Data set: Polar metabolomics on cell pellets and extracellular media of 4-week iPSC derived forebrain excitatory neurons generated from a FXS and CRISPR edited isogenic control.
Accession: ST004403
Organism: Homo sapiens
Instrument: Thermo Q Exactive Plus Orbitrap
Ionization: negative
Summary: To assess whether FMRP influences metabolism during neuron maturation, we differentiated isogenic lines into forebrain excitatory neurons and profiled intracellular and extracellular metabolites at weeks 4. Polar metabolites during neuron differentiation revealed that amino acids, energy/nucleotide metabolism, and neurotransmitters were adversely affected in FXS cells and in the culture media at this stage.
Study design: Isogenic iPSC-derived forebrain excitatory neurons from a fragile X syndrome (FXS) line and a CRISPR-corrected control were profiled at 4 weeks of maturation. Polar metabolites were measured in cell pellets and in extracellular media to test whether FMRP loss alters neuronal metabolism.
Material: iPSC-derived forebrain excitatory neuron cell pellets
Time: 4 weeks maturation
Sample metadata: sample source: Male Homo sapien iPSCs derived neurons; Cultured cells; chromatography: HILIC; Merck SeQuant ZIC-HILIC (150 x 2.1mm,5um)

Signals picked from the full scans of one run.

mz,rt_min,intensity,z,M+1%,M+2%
292.096,7.28,1.8e5,-,-,-
107.060,7.28,1.8e5,-,-,-
192.041,7.28,1.8e5,-,-,-
228.053,7.28,1.8e5,-,-,-
260.079,7.28,1.7e5,-,-,-
206.057,7.28,1.7e5,-,-,-
258.921,7.31,5.7e5,-,-,-
115.029,7.31,5.0e5,-,-,-
176.093,7.31,2.0e5,-,-,-
134.883,7.31,2.0e5,-,-,-
78.958,7.33,4.9e5,-,-,-
265.085,7.33,1.7e5,-,-,-
156.041,7.35,5.7e5,-,-,-
246.057,7.35,5.1e5,1,7,40
119.035,7.35,3.1e5,-,-,-
188.046,7.35,2.3e5,-,-,-
243.065,7.35,2.2e5,-,-,-
209.060,7.35,2.1e5,-,-,-
229.050,7.35,2.0e5,-,-,-
112.003,7.35,1.9e5,-,-,-
135.030,7.38,5.2e5,-,-,-
109.003,7.38,5.0e5,-,-,-
168.041,7.38,4.7e5,-,-,-
172.028,7.38,4.0e5,-,-,-
80.024,7.38,2.8e5,-,-,-
127.014,7.38,2.3e5,-,-,-
346.891,7.38,2.0e5,-,-,-
175.025,7.38,2.0e5,-,-,-
213.054,7.38,1.9e5,-,-,-
144.869,7.40,3.2e5,-,-,-
146.866,7.40,3.1e5,-,-,-
370.869,7.40,2.2e5,1,17,-
121.028,7.43,3.0e5,-,-,-
198.954,7.45,1.2e6,-,-,-
132.885,7.45,1.2e6,-,-,-
112.984,7.45,1.1e6,-,-,-
197.957,7.45,4.3e5,-,-,-
310.902,7.45,4.2e5,-,-,-
112.998,7.45,3.8e5,-,-,-
364.890,7.45,3.5e5,1,12,41
292.892,7.45,3.5e5,-,-,-
211.062,7.45,2.4e5,-,-,-
220.101,7.47,9.7e5,-,-,-
172.957,7.47,8.0e5,-,-,-
288.909,7.47,7.3e5,-,-,-
126.935,7.47,6.1e5,-,-,-
162.842,7.47,5.8e5,-,-,-
128.932,7.47,4.2e5,-,-,-
276.932,7.47,4.0e5,-,-,-
252.942,7.47,3.9e5,-,-,-
169.097,7.47,2.9e5,-,-,-
233.924,7.47,2.7e5,-,-,-
132.945,7.47,2.1e5,-,-,-
166.835,7.47,1.9e5,-,-,-
234.921,7.47,1.8e5,-,-,-
268.902,7.48,2.2e5,-,-,-
234.931,7.48,1.9e5,-,-,-
306.077,7.48,1.8e5,-,-,-
119.034,7.50,9.3e5,-,-,-
207.068,7.50,8.8e5,-,-,-
290.089,7.50,7.7e5,1,8,-
116.034,7.50,7.7e5,-,-,-
105.018,7.50,7.6e5,-,-,-
158.081,7.50,5.8e5,-,-,-
377.086,7.50,5.5e5,1,8,35
209.934,7.50,5.2e5,-,-,-
88.003,7.50,4.7e5,-,-,-
102.018,7.50,3.8e5,-,-,-
326.065,7.50,3.1e5,-,-,-
330.077,7.50,2.1e5,-,-,-
329.923,7.50,2.0e5,-,-,-
160.841,7.52,1.3e6,-,-,-
87.007,7.52,8.7e5,-,-,-
129.018,7.52,8.4e5,-,-,-
293.176,7.52,6.8e5,1,22,-
192.066,7.52,5.3e5,-,-,-
275.054,7.52,5.0e5,-,-,-
121.028,7.52,3.8e5,-,-,-
73.028,7.52,3.7e5,-,-,-
231.089,7.52,3.5e5,1,12,-
328.169,7.52,3.2e5,1,16,25
132.867,7.52,3.0e5,-,-,-
280.104,7.52,2.8e5,-,-,-
270.111,7.52,2.6e5,-,-,-
134.894,7.52,2.5e5,-,-,-
296.127,7.52,2.5e5,-,-,-
298.106,7.52,1.9e5,-,-,-
329.153,7.52,1.9e5,-,-,-
324.122,7.52,1.9e5,-,-,-
237.124,7.52,7.2e5,-,-,-
195.810,7.54,1.0e6,-,-,-
99.008,7.54,6.0e5,-,-,-
191.019,7.54,5.7e5,-,-,-
269.116,7.54,4.7e5,-,-,-
212.057,7.54,4.6e5,-,-,-
226.012,7.54,3.8e5,-,-,-
217.084,7.54,3.8e5,-,-,-
285.111,7.54,2.7e5,-,-,-
201.041,7.54,2.3e5,-,-,-
238.109,7.54,2.0e5,-,-,-
283.132,7.54,1.9e5,-,-,-
292.073,7.55,9.4e5,1,5,35
271.095,7.55,3.4e5,-,-,-
269.080,7.55,1.8e5,-,-,-
166.061,7.57,1.3e6,-,-,-
191.057,7.57,1.2e6,-,-,-
139.050,7.57,1.2e6,-,-,-
174.067,7.57,1.2e6,-,-,-
200.094,7.57,1.2e6,-,-,-
183.067,7.57,1.2e6,-,-,-
94.003,7.57,1.2e6,-,-,-
138.030,7.57,1.2e6,-,-,-
150.030,7.57,1.2e6,-,-,-
185.083,7.57,1.2e6,-,-,-
120.019,7.57,1.2e6,-,-,-
158.046,7.57,1.2e6,-,-,-
134.071,7.57,1.1e6,-,-,-
140.046,7.57,1.1e6,-,-,-
196.062,7.57,1.1e6,-,-,-
161.082,7.57,1.1e6,-,-,-
160.062,7.57,1.0e6,-,-,-
174.078,7.57,1.0e6,-,-,-
212.094,7.57,1.0e6,-,-,-
205.073,7.57,1.0e6,-,-,-
178.061,7.57,1.0e6,-,-,-
156.056,7.57,9.9e5,-,-,-
203.093,7.57,9.4e5,-,-,-
151.050,7.57,9.1e5,-,-,-
193.073,7.57,9.1e5,-,-,-
204.089,7.57,8.9e5,-,-,-
165.077,7.57,8.9e5,-,-,-
117.020,7.57,8.7e5,-,-,-
110.024,7.57,8.7e5,-,-,-
255.100,7.57,8.5e5,-,-,-
199.062,7.57,8.5e5,-,-,-
200.057,7.57,8.4e5,-,-,-
147.030,7.57,8.2e5,-,-,-
158.035,7.57,8.1e5,-,-,-
164.082,7.57,8.1e5,-,-,-
179.057,7.57,8.0e5,-,-,-
176.046,7.57,7.9e5,-,-,-
142.040,7.57,7.9e5,-,-,-
162.078,7.57,7.9e5,-,-,-
135.030,7.57,7.8e5,-,-,-
191.093,7.57,7.8e5,-,-,-
230.105,7.57,7.7e5,-,-,-
243.100,7.57,7.6e5,-,-,-
151.062,7.57,7.6e5,-,-,-
137.046,7.57,7.5e5,-,-,-
169.051,7.57,7.5e5,-,-,-
199.073,7.57,7.5e5,-,-,-
135.019,7.57,7.4e5,-,-,-
135.067,7.57,7.3e5,-,-,-
162.030,7.57,7.2e5,-,-,-
226.073,7.57,7.0e5,-,-,-
143.035,7.57,6.9e5,-,-,-
199.804,7.57,6.9e5,-,-,-
170.046,7.57,6.1e5,-,-,-
177.041,7.57,6.1e5,-,-,-
190.062,7.57,6.1e5,-,-,-
217.073,7.57,6.1e5,-,-,-
182.047,7.57,6.1e5,-,-,-
185.046,7.57,6.1e5,-,-,-
172.051,7.57,6.0e5,-,-,-
219.088,7.57,5.9e5,-,-,-
149.035,7.57,5.9e5,-,-,-
244.084,7.57,5.9e5,-,-,-
227.105,7.57,5.7e5,-,-,-
242.105,7.57,5.6e5,-,-,-
240.089,7.57,5.5e5,-,-,-
180.077,7.57,5.5e5,-,-,-
218.068,7.57,5.4e5,-,-,-
230.068,7.57,5.3e5,-,-,-
73.016,7.57,5.3e5,-,-,-
188.094,7.57,5.3e5,-,-,-
218.104,7.57,5.2e5,-,-,-
213.078,7.57,5.1e5,-,-,-
141.030,7.57,4.9e5,-,-,-
207.088,7.57,4.8e5,-,-,-
147.055,7.57,4.8e5,-,-,-
111.008,7.57,4.8e5,-,-,-
189.041,7.57,4.7e5,-,-,-
215.093,7.57,4.6e5,-,-,-
220.084,7.57,4.6e5,-,-,-
153.030,7.57,4.6e5,-,-,-
251.105,7.57,4.6e5,-,-,-
257.116,7.57,4.6e5,-,-,-
267.100,7.57,4.5e5,-,-,-
167.057,7.57,4.5e5,-,-,-
94.040,7.57,4.5e5,-,-,-
192.077,7.57,4.4e5,-,-,-
182.056,7.57,4.4e5,-,-,-
155.045,7.57,4.3e5,-,-,-
123.030,7.57,4.2e5,-,-,-
97.003,7.57,4.2e5,-,-,-
206.068,7.57,4.1e5,-,-,-
180.041,7.57,4.0e5,-,-,-
146.046,7.57,4.0e5,-,-,-
187.073,7.57,3.9e5,-,-,-
194.057,7.57,3.7e5,-,-,-
